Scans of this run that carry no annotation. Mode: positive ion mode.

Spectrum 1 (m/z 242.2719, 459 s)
+++ (over 20%): 202.239,216.116,213.978

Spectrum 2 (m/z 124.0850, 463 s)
+++ (over 20%): 124.088 | + (up to 5%): 92.949,82.064

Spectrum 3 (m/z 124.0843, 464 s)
+++ (over 20%): 124.087 | ++ (5 to 20%): 116.975,80.053

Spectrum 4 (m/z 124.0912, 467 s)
+++ (over 20%): 116.970,115.966,83.058

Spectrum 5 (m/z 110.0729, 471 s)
+++ (over 20%): 106.015,97.010,88.004,84.947,97.996 | ++ (5 to 20%): 78.997,82.998

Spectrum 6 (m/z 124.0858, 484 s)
+++ (over 20%): 124.087 | ++ (5 to 20%): 123.094 | + (up to 5%): 123.045,124.062,123.966

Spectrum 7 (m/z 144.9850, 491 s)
+++ (over 20%): 121.966,144.983 | ++ (5 to 20%): 131.961,117.979,103.953,85.039 | + (up to 5%): 123.967,129.961

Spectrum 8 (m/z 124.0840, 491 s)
+++ (over 20%): 124.086 | ++ (5 to 20%): 122.097 | + (up to 5%): 116.966

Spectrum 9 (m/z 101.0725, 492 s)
+++ (over 20%): 101.071 | ++ (5 to 20%): 98.007,99.010

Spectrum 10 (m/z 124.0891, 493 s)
+++ (over 20%): 124.087 | + (up to 5%): 83.064,116.974,115.961,113.962,101.948,115.939

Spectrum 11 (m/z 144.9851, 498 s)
+++ (over 20%): 121.966 | ++ (5 to 20%): 131.963,115.960,123.962,116.971,85.032,135.974,86.061

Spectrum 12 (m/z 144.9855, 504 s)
+++ (over 20%): 121.966,144.982 | ++ (5 to 20%): 131.964,121.941,103.053,122.967 | + (up to 5%): 80.938

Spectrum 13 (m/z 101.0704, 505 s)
+++ (over 20%): 101.070 | ++ (5 to 20%): 100.076,101.041,100.115,101.101

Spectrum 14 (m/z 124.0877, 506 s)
+++ (over 20%): 124.087 | + (up to 5%): 84.057,83.055,106.943,115.963

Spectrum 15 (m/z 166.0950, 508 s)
+++ (over 20%): 166.096,124.088 | ++ (5 to 20%): 107.060,115.961,149.077,125.078,150.068,139.096 | + (up to 5%): 109.066

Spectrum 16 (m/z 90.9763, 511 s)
+++ (over 20%): 88.005

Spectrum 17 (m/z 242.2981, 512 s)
+++ (over 20%): 85.100,184.888,162.103,227.145,225.920,90.977

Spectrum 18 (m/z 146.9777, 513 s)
+++ (over 20%): 123.964,146.979 | ++ (5 to 20%): 133.960,123.891 | + (up to 5%): 87.015,119.976

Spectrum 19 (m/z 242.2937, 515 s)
+++ (over 20%): 184.889,177.949,85.100,122.059,211.090,115.959,203.093,90.977,208.094

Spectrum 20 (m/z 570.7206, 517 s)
+++ (over 20%): 570.718,184.889 | ++ (5 to 20%): 200.953,244.169,400.733,283.275,352.810,404.916,568.566,198.014,554.899,229.143,186.122,286.807,286.984,190.975,451.761,99.073,531.333,353.799,500.994,226.956

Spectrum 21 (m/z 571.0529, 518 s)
+++ (over 20%): 571.052 | ++ (5 to 20%): 540.195,400.724,569.303,527.162,369.046,529.007,568.572,272.974,326.786,403.196,452.131,550.368,312.306,504.957,568.489,305.142,403.959,389.251,397.191,405.003,526.663

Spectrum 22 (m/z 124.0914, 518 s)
+++ (over 20%): 116.977,110.058,115.963

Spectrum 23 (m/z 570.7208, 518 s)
+++ (over 20%): 570.717 | ++ (5 to 20%): 80.947,200.951,568.579,190.903,336.919,400.726,552.888,568.714,357.159,145.934,421.719,175.133,215.141,343.774,300.295,203.050,211.042,387.241,488.334,230.877,244.164

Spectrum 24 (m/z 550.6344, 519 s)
+++ (over 20%): 550.630 | ++ (5 to 20%): 298.348,548.323 | + (up to 5%): 245.143,547.488,283.267,151.996,284.813,354.832,393.883,135.101,190.899,525.425,383.789,220.950,369.139,378.279,413.813,503.295,547.354,244.991,247.069

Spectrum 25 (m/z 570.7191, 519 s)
+++ (over 20%): 570.722 | ++ (5 to 20%): 568.569,525.932,440.712,234.253,208.890,458.204,190.026,265.961 | + (up to 5%): 553.438,140.068,186.127,342.771,135.099,107.966,352.807,368.785,402.866,550.670,331.157,191.906,384.337

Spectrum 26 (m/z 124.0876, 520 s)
+++ (over 20%): 124.087 | + (up to 5%): 83.058,115.964,84.041

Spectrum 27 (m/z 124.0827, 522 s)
+++ (over 20%): 83.059,95.049 | ++ (5 to 20%): 97.077

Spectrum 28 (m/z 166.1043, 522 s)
+++ (over 20%): 124.086,148.085,125.083 | ++ (5 to 20%): 151.050,84.056

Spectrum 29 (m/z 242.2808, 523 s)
+++ (over 20%): 242.284 | ++ (5 to 20%): 184.889,233.898 | + (up to 5%): 193.787,107.961,183.054,162.101,175.954,174.016

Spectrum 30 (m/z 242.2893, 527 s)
+++ (over 20%): 242.286 | ++ (5 to 20%): 184.889,198.069,200.992 | + (up to 5%): 151.987,107.048

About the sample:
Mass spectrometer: impact
Run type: blank
Method: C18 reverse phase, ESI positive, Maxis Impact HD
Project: Malawi Legume Study
